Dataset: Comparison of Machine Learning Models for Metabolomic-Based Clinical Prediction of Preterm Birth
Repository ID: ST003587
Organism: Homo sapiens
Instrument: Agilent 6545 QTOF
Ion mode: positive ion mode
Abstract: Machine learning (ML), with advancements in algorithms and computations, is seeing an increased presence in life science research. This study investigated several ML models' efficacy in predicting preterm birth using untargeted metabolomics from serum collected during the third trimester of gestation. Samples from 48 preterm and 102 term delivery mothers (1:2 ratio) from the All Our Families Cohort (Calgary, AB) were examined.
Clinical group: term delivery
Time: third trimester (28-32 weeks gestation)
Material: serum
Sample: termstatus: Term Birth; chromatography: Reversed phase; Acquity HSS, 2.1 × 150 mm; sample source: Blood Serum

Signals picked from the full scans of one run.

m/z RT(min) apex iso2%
171.101 7.19 2.3e3 -
328.095 7.19 1.8e3 -
125.096 7.19 1.7e3 -
221.153 7.19 1.1e3 -
169.594 7.19 1.0e3 -
185.569 7.19 1.0e3 -
602.273 7.19 7.6e2 -
381.118 7.19 6.7e2 -
329.102 7.20 1.5e3 -
393.187 7.20 1.4e3 -
376.126 7.20 1.1e3 -
354.158 7.20 6.8e2 -
69.069 7.20 7.4e2 -
389.240 7.21 1.9e3 -
521.310 7.21 1.3e3 -
477.785 7.21 1.2e3 -
373.218 7.21 9.3e2 -
499.798 7.21 8.9e2 -
626.352 7.21 1.1e3 -
285.166 7.21 7.9e2 -
324.213 7.22 1.3e3 -
648.333 7.22 7.0e2 -
499.296 7.22 2.0e3 -
466.314 7.22 1.4e3 -
488.298 7.23 1.3e3 -
353.192 7.24 1.4e3 -
390.225 7.24 6.7e2 -
391.208 7.24 2.6e3 -
313.161 7.24 1.4e3 -
565.336 7.24 8.5e2 -
531.282 7.25 1.7e3 -
543.323 7.25 1.1e3 -
291.155 7.25 9.1e2 -
267.155 7.25 7.6e2 -
367.174 7.25 7.3e2 -
86.517 7.25 7.2e2 -
437.177 7.25 6.2e2 -
490.220 7.26 2.7e3 -
57.069 7.26 2.5e3 -
375.220 7.26 2.3e3 -
